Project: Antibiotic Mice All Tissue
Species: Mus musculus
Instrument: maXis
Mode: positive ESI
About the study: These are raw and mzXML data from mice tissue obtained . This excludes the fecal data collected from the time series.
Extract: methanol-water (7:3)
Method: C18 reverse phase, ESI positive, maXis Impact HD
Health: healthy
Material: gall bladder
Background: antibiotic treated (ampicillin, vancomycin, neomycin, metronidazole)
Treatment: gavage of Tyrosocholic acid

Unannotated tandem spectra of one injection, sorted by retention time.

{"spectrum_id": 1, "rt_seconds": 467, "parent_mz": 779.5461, "mz": [478.3347,402.2726,401.2691,185.0796,184.0743,124.9981], "relInt": [2.0,10.2,48.1,3.3,100.0,2.3]}

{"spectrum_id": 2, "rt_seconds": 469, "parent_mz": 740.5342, "mz": [740.5378,738.5592,415.2061,414.2072,413.1995,412.2108,411.2068,410.2019,409.2112,385.2482,384.2442,383.7515,383.2516,355.2862,339.1831,338.2764,337.2759,336.1748,315.0923,313.0998,299.0770,285.0688,281.2502,271.0526,264.2413,263.2373,259.0369,246.2302,245.2263,233.0146,231.0177,179.1819,163.1497,151.1514,123.1130,97.0979], "relInt": [4.7,4.6,10.5,14.6,35.4,20.9,72.2,5.5,10.5,4.5,8.4,7.1,5.9,4.8,4.8,16.1,30.8,3.7,4.7,9.9,7.8,5.6,6.1,3.8,27.1,100.0,4.1,11.5,34.6,5.8,8.9,3.9,5.1,8.1,4.6,3.9]}

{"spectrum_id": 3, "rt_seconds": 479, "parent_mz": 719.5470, "mz": [379.2686,378.2642,377.2679,366.2767,365.2592,301.0782,185.0815,184.0737], "relInt": [8.3,29.2,100.0,5.0,22.7,4.8,4.7,35.4]}

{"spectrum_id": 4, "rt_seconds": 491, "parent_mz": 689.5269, "mz": [627.4407,483.2457,482.2549,481.2471,480.2560,479.2526,463.2447,461.2363,414.2956,413.3034,408.2191,403.2216,389.1941,387.2036,360.2533,359.7588,359.2388,357.7464,356.2754,355.2738,354.2693,353.2678,331.2885,314.2767,313.2762,257.2475,247.0506,240.2376,239.2365,221.2269,184.0774,123.1165,109.1030,99.1117,95.0854,83.0843], "relInt": [5.1,6.3,6.6,7.6,9.1,26.8,4.5,7.8,5.0,10.3,5.4,4.7,6.2,8.5,9.5,5.5,9.7,8.9,26.7,61.7,56.8,52.7,18.8,20.4,72.3,4.9,4.6,11.1,100.0,5.1,10.0,5.7,4.4,4.8,7.7,6.7]}

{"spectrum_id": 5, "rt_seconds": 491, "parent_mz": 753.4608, "mz": [626.4223,504.3392,502.3343,479.3343,478.3349,426.1743,416.2223,380.2106,367.1952,354.2415,343.1964,314.2741,313.2750,243.0297,239.2379,223.0271,195.0431,188.9470,186.9478,185.0749,184.9503,184.0747,183.9518,181.9448,146.9810], "relInt": [2.6,2.3,3.8,3.6,2.7,3.9,2.2,2.4,4.5,2.2,2.8,4.6,8.5,2.4,6.0,2.5,2.0,2.8,27.9,4.0,19.2,100.0,2.3,2.1,4.2]}

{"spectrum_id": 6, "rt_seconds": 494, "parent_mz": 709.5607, "mz": [381.2951,380.2879,379.2851,355.2788,354.2734,353.2687,351.2553,185.0780,184.0735], "relInt": [2.6,14.2,70.5,4.9,23.5,100.0,5.6,2.3,14.4]}

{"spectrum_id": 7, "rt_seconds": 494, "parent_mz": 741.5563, "mz": [604.5599,603.5389,505.2787,439.3323,416.2207,415.2183,414.2251,413.2208,411.2203,387.7645,387.2634,386.7587,386.2665,385.7645,385.2646,384.2649,383.7638,383.2921,382.2927,381.2917,380.2900,379.2891,357.2993,340.2961,339.2922,266.2551,265.2526,254.1377,253.1365,248.2493,247.2417,184.0744,165.1636,135.1199,111.0808,109.1032], "relInt": [2.7,8.4,3.8,4.0,2.8,19.7,7.1,33.2,8.3,4.3,8.7,8.6,32.2,33.6,79.3,8.8,9.7,3.3,17.0,74.2,100.0,44.3,4.9,4.2,15.6,7.0,26.2,3.1,16.8,3.2,9.3,9.2,2.8,4.1,2.9,4.5]}

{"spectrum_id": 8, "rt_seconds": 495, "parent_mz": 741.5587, "mz": [601.5134,478.3407,439.3175,415.2119,414.2252,413.2227,386.7535,386.2699,385.7564,385.2617,384.2845,384.2006,383.7576,382.2903,381.2904,380.2861,379.2804,379.1279,361.2778,357.3171,339.2887,266.2633,265.2495,263.2404,253.1388,204.0788,184.0738,123.1167,121.1047], "relInt": [6.1,6.5,6.9,13.5,10.3,33.4,11.8,30.1,13.3,47.8,7.2,23.1,5.8,22.6,63.1,100.0,64.7,8.4,8.0,5.8,19.7,10.9,25.9,5.3,12.5,5.7,52.0,5.5,6.0]}

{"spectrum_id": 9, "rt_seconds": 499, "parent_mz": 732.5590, "mz": [380.2867,379.2829,184.0740], "relInt": [12.8,100.0,14.9]}

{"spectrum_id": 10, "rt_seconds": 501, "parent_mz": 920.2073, "mz": [565.9122,565.4200,564.9139,564.4086,563.9080,563.4111,562.4023,421.2184,419.2233,416.2235,415.2178,414.2304,413.2249,411.2225,410.2250,405.7739,387.2610,387.2037,386.7580,386.2605,385.7638,385.2638,384.7685,384.2675,383.7665,358.3118,358.1885,357.3016,357.2352,340.2939,339.2917,283.2634,266.2558,265.2538,247.2444,123.0528], "relInt": [4.9,9.1,33.4,30.0,39.1,46.4,5.4,6.6,4.2,11.2,30.1,12.3,81.0,14.5,4.3,5.0,9.5,8.6,19.3,60.9,56.0,100.0,4.4,7.4,8.1,10.5,3.9,67.8,3.9,9.0,37.4,5.0,9.8,43.9,5.0,5.7]}

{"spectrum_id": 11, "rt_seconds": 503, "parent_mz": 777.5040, "mz": [591.5328,575.5208,478.3328,471.2285,385.2652,379.2820,367.1836,365.1784,340.2433,307.2959,184.0736,146.9800,121.0543], "relInt": [4.8,5.7,5.8,5.4,11.0,7.4,6.8,5.6,7.5,5.4,100.0,12.0,5.4]}

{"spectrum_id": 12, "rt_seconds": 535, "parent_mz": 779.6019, "mz": [423.2978,422.2996,421.2951,381.3071,197.9637,185.0783,184.0738], "relInt": [3.7,13.8,46.8,4.5,2.1,3.2,100.0]}

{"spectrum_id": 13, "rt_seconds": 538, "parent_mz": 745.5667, "mz": [605.5456,604.5490,603.5366,575.5164,385.2336,381.1625,253.9436,218.8609,186.0806,184.0744,177.1629], "relInt": [8.6,12.6,18.7,9.3,5.8,5.7,5.5,5.6,7.9,100.0,5.6]}

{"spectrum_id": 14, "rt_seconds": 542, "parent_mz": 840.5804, "mz": [656.5880,655.5732,653.5439,652.5371,651.5399,422.2656,382.3022,355.3056,267.2676,185.0802,184.0744,163.1519,145.0965,123.1202], "relInt": [7.8,10.1,8.4,13.4,8.9,5.3,4.9,5.4,4.8,7.4,100.0,6.6,5.2,7.3]}

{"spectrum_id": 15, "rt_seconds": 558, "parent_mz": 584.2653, "mz": [300.1422,299.1401,287.1350,286.1331,285.1269,271.1062,269.1001,268.1217,227.1178,213.1016], "relInt": [14.1,100.0,3.6,21.0,2.4,4.4,2.5,2.1,7.8,2.3]}

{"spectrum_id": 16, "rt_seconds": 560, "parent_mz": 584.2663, "mz": [584.2634,569.2431,525.2541,301.1514,300.1443,299.1392,287.1360,286.1319,271.1411,271.1103,269.1052,227.1200,224.1126,211.0874], "relInt": [2.3,2.4,2.1,2.9,17.0,100.0,7.7,17.7,3.7,7.3,2.9,5.7,3.6,3.5]}

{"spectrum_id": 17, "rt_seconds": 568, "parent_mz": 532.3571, "mz": [474.3398,473.3275,419.2568,418.2464,417.2567,363.2090,362.1965,361.1942,361.1421,360.7483,305.1295,305.0220,249.0718], "relInt": [4.2,5.4,4.0,6.2,16.7,3.8,25.1,100.0,5.2,4.3,29.7,3.8,8.2]}

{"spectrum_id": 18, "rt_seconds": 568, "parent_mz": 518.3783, "mz": [474.3291,473.3199,418.2542,417.2592,362.2009,362.0862,361.3011,361.1941,361.1411,306.1310,305.1349,305.0698,250.0781,250.0459,249.0649,209.9019,97.0089], "relInt": [2.9,8.6,11.5,28.1,17.7,3.0,3.2,100.0,3.9,6.5,56.2,3.0,3.7,3.2,6.7,3.0,3.7]}

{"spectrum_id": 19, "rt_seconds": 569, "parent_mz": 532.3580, "mz": [418.2688,417.2594,417.2106,362.1983,361.1943,306.1301,305.1353,249.0666], "relInt": [9.5,32.4,3.7,23.1,100.0,10.0,37.4,5.7]}

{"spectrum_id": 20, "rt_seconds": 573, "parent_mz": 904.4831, "mz": [904.4819,887.6130,844.5298,627.5381,603.5391,597.2355,576.1573,566.1884,563.2693,562.2549,530.2416,452.2833,341.3041,322.0117,307.9882,306.9757,305.9812,286.0085,284.9970,283.9985,283.9454,283.0179,268.0019,264.2343,262.0262,184.0733,119.0839,104.1038,90.0598], "relInt": [26.7,4.9,5.0,13.0,7.4,5.0,5.3,5.0,6.3,7.7,5.3,4.9,5.2,17.7,6.3,10.1,100.0,6.7,14.5,52.8,7.2,10.9,23.4,6.2,6.1,18.8,5.7,6.8,5.9]}

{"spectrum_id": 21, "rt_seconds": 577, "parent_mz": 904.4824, "mz": [628.5462,627.5107,607.2179,605.5551,590.3226,584.2430,576.5148,575.5047,495.1757,435.1081,428.2702,341.3092,326.0112,325.0080,324.0181,322.0136,308.9950,307.9727,306.9882,305.9805,305.9419,305.8955,303.9627,285.0019,283.9992,283.0215,271.0036,269.0118,268.0060,265.9898,249.1879,246.9091,184.0733,105.1009,104.1057,86.0945], "relInt": [7.1,7.4,4.2,5.2,4.6,4.0,4.6,5.6,3.9,7.0,4.2,7.0,9.6,4.0,5.8,7.2,4.9,6.0,13.6,100.0,9.8,4.7,6.2,5.8,45.9,4.2,7.1,6.1,41.2,6.8,5.0,4.2,11.7,4.5,7.9,7.0]}

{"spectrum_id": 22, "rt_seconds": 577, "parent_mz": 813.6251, "mz": [628.5321,627.5369,361.2888,341.3080,227.1816,208.0011,187.0778,186.0783,185.0769,185.0487,184.0733], "relInt": [3.7,11.8,2.1,5.3,2.1,2.2,2.2,5.3,10.9,2.1,100.0]}

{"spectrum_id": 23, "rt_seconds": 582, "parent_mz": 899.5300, "mz": [864.4940,608.2429,602.1985,600.5210,599.5124,579.2583,578.2572,576.5246,568.2139,565.2342,564.2395,563.2758,563.2352,562.2592,522.2255,507.2495,506.2297,479.3326,426.2649,325.0044,324.0391,322.0168,304.0061,286.0039,284.0008,282.0092,281.9799,275.0690,269.0070,268.0038,266.0010,240.0959,191.1844,184.0751,104.1018,102.0897], "relInt": [6.2,7.0,4.8,9.2,17.6,5.6,5.6,4.9,4.8,7.1,7.8,7.7,6.8,20.2,10.1,4.6,5.9,5.2,24.7,7.1,11.3,14.9,5.9,7.9,100.0,6.4,5.6,4.7,14.6,38.9,4.9,4.5,5.3,7.1,9.2,6.3]}

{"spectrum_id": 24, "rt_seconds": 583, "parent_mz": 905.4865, "mz": [902.4810,872.4626,784.3196,716.5598,627.5502,605.5386,604.5423,602.2665,601.5334,588.2527,576.4361,575.5098,534.2637,507.2489,480.3416,423.1275,341.3034,339.2946,324.0204,323.0277,322.0309,308.0013,306.9842,305.9828,303.9848,289.9846,284.9984,283.9974,283.9275,269.0053,268.0061,226.0118,184.0793,104.1055,102.0957,91.0552], "relInt": [6.2,6.9,5.9,6.1,16.2,6.2,8.3,9.5,6.5,5.7,10.1,7.2,6.6,6.1,5.9,5.9,6.1,9.9,6.3,9.6,7.3,6.1,38.3,100.0,6.6,7.4,10.1,92.8,5.6,15.9,39.3,5.6,5.9,9.0,7.8,5.6]}

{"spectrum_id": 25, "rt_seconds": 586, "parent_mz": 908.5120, "mz": [908.5198,906.4568,905.4922,904.4981,639.6072,628.5350,627.5297,608.2540,606.5547,605.5602,590.2657,481.2267,323.0109,322.0024,307.9771,306.9830,305.9812,284.9974,283.9961,283.0309,282.9952,270.0663,268.0006,264.2678,107.0891,104.1012,86.0992], "relInt": [7.3,8.0,10.2,13.6,5.3,9.8,13.9,7.1,5.9,6.4,6.6,5.8,6.3,8.0,6.6,23.8,100.0,9.7,19.9,6.8,6.0,6.0,22.9,8.0,7.4,6.4,5.3]}

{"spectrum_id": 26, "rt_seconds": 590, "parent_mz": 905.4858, "mz": [905.4894,703.3969,629.5640,628.5339,627.5328,605.5346,603.2618,602.2573,586.2209,576.5102,562.2780,525.1664,342.3095,341.3040,336.0089,328.0131,324.0376,323.0229,322.0185,307.9883,306.9920,305.9822,303.9875,285.0059,283.9998,283.0158,281.9973,279.9805,269.0097,268.0062,266.0061,246.9032,203.0047,184.0736,133.0989,104.1027], "relInt": [11.7,4.7,5.4,7.4,15.4,5.4,6.9,6.9,6.3,8.7,4.6,5.4,5.6,6.9,5.1,5.4,6.8,5.4,11.7,6.1,13.7,100.0,8.5,12.9,63.3,4.8,4.7,5.6,8.8,33.5,5.4,4.5,4.6,8.1,4.5,5.3]}

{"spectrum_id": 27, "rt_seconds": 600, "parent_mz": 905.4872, "mz": [905.4744,874.5344,629.5464,628.5484,627.5201,606.5594,605.5527,603.5380,590.2938,586.2476,577.5407,576.5325,575.5240,562.2651,560.3044,560.2048,518.4775,482.1808,396.2110,351.9470,341.3082,326.0075,322.0133,306.9870,305.9815,285.0038,284.0026,283.0255,281.9749,268.0033,266.9973,265.9888,242.0995,193.1602,190.8924,184.0758], "relInt": [11.0,3.9,3.7,7.8,8.0,4.6,5.9,6.4,7.2,5.4,4.3,3.7,4.6,3.9,3.5,3.4,3.6,3.6,3.4,3.4,4.0,4.6,7.5,14.1,100.0,20.4,41.3,4.1,5.0,26.0,3.4,6.3,3.9,4.0,3.6,9.0]}

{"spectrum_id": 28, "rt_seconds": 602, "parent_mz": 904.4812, "mz": [886.4527,855.4503,847.5278,802.5364,628.5253,627.5549,620.2752,604.5656,603.3063,602.2169,601.5240,598.5171,574.1799,562.2585,550.2620,548.2286,474.1046,451.1937,362.2701,324.0300,322.0121,307.9772,306.9778,305.9792,305.9331,285.9987,284.9945,284.0005,272.9210,270.0046,269.0166,268.0049,266.0065,185.0767,184.0670,86.0908], "relInt": [4.7,5.1,5.1,6.4,8.5,5.6,5.2,4.8,7.5,4.9,7.0,6.3,4.9,10.4,5.0,7.3,4.8,4.7,4.9,12.9,20.1,5.2,11.7,84.6,7.7,7.9,12.5,100.0,5.6,5.6,8.1,21.0,6.1,4.8,6.2,5.3]}

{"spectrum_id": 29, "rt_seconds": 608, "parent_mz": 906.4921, "mz": [906.4940,904.4761,900.5038,884.5050,628.5551,627.5361,605.5419,603.5372,603.2590,590.2787,589.3318,577.5056,576.5042,575.5135,573.1476,561.2290,523.4248,505.1976,322.0181,306.9858,305.9812,303.9867,295.9951,289.9850,287.0061,284.9988,284.0010,283.0196,281.9956,269.0052,268.0099,267.9775,263.7255,262.9567,132.1055,104.1064], "relInt": [13.6,14.1,4.4,4.3,6.0,9.8,7.8,9.6,5.2,8.0,4.2,3.9,5.3,8.4,4.1,5.0,4.1,4.3,5.1,24.5,100.0,10.2,4.0,4.1,5.0,22.2,46.5,15.6,5.9,15.1,25.5,4.3,4.3,4.0,4.4,13.3]}

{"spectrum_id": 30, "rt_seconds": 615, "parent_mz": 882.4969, "mz": [882.4932,880.4667,629.2759,601.5157,599.4918,569.1688,552.2150,532.2502,527.2156,525.2587,523.2333,522.2420,507.2380,504.4082,401.1297,367.2721,341.3043,326.0049,322.0090,306.9850,305.9808,304.0014,289.9912,286.0017,284.9990,284.0022,281.9914,268.9919,268.0054,266.9977,265.9846,262.9430,184.0744,117.9621,111.1163,86.0942], "relInt": [6.3,9.7,4.1,5.6,4.8,4.3,4.8,5.4,4.1,4.2,6.1,5.1,4.4,4.5,6.6,4.1,4.1,4.6,9.8,20.6,100.0,5.2,4.3,8.6,6.0,35.1,7.0,4.1,32.0,5.1,5.6,5.1,8.1,4.5,4.2,4.6]}

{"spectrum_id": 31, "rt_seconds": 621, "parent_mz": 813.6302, "mz": [810.6077,773.5236,632.8441,627.5344,414.2204,358.0258,341.2928,330.2819,260.2439,186.0793,185.0779,184.0732,104.1104,86.0978], "relInt": [7.1,3.6,3.2,10.4,6.0,3.5,4.0,3.2,3.9,8.8,18.5,100.0,3.2,3.2]}

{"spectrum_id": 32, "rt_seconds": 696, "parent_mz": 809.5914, "mz": [809.5955,749.5075,747.5255,747.4904,640.5109,639.5009,627.5377,625.5182,624.4996,623.4978,622.4792,602.5105,185.0765,184.0747,184.0169,164.9899,146.9852,86.0946], "relInt": [4.7,3.7,3.9,3.2,4.4,11.9,5.5,3.9,2.7,6.8,3.1,3.1,7.7,100.0,3.4,3.2,22.5,4.7]}

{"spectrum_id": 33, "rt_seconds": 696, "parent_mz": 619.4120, "mz": [562.4625,562.3344,559.0197,558.0157,540.0121,414.9993,393.9861,204.9699,191.0329,167.1081,137.0953], "relInt": [36.5,34.1,40.1,38.9,100.0,34.1,47.3,38.9,34.7,49.1,38.9]}

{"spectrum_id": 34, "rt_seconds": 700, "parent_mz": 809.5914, "mz": [809.5916,806.5591,751.5258,747.5032,640.5036,639.4536,625.5225,625.4761,623.3076,622.9387,613.4868,613.4313,588.4716,588.3333,587.4667,219.9396,187.9922,186.0838,184.0748,183.9750,163.9839,146.9793,135.1224,86.0954], "relInt": [5.0,2.5,3.9,3.3,2.7,3.7,6.3,2.7,2.3,2.8,3.7,3.5,2.8,2.5,4.2,4.1,3.1,2.4,100.0,3.0,2.7,11.5,3.5,3.3]}

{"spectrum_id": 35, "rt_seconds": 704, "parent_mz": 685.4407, "mz": [685.4450,665.4593,225.0457], "relInt": [100.0,3.4,3.0]}

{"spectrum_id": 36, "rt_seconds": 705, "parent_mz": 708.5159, "mz": [665.4725,664.4628,663.4583,610.4212,609.4067,608.4006,607.3944,553.3382,552.3358,552.2343,551.3313,497.2813,496.2729,495.2689,440.2100,439.2113], "relInt": [5.7,34.0,67.5,2.2,8.0,39.1,100.0,7.4,34.9,2.1,97.6,3.5,17.2,69.8,2.4,7.5]}

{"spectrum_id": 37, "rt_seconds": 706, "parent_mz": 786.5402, "mz": [663.4620,608.4020,607.3948,552.3428,551.3330,551.2940,496.2611,495.2716,186.0870,185.0765,184.0742,184.0375,125.0902,124.0877,123.0957,122.0954], "relInt": [6.5,6.2,13.6,3.3,9.5,2.2,2.2,5.2,2.3,6.6,100.0,2.6,6.1,50.8,3.3,3.6]}

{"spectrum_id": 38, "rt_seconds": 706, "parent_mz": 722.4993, "mz": [686.4405,685.4421,685.3375,665.4545,664.4534,663.4582,641.5257,640.5128,639.4950,609.4024,608.3951,607.3929,553.3433,552.3314,552.2792,551.3324,497.2739,496.2697,495.2781,495.0851,440.2154,439.2043,148.9990], "relInt": [6.6,100.0,6.9,6.6,23.7,55.3,5.5,13.2,34.5,9.2,22.5,87.4,6.0,28.5,4.1,92.7,4.8,19.0,65.8,4.3,3.7,13.0,5.4]}

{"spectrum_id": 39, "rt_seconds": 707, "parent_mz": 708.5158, "mz": [665.4622,664.4625,663.4568,609.3979,608.3969,607.3956,553.3393,552.3370,551.3320,497.2777,496.2729,495.2687,440.2081,439.2014], "relInt": [6.2,28.1,53.7,7.9,38.7,93.1,8.3,34.6,100.0,4.0,23.7,73.4,2.9,6.7]}

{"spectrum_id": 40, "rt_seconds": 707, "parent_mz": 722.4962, "mz": [686.4781,686.4393,685.4395,685.3641,666.4684,665.4673,664.4429,663.4619,663.1832,641.5353,640.5196,639.5026,639.4297,609.4008,608.3970,607.3962,607.3092,607.2560,554.3458,553.3361,552.3396,551.3306,551.2371,497.2737,496.2748,495.2690,495.1956,495.1437,439.2026,337.2730,322.9671,304.2482,187.9995,119.0915], "relInt": [3.3,3.5,75.9,9.0,3.6,9.5,18.5,54.6,2.3,2.5,5.5,16.1,3.8,6.3,34.6,77.3,3.1,2.5,3.0,8.6,40.4,100.0,2.8,3.4,21.0,66.1,6.2,2.5,12.4,3.3,2.6,2.5,2.3,3.1]}
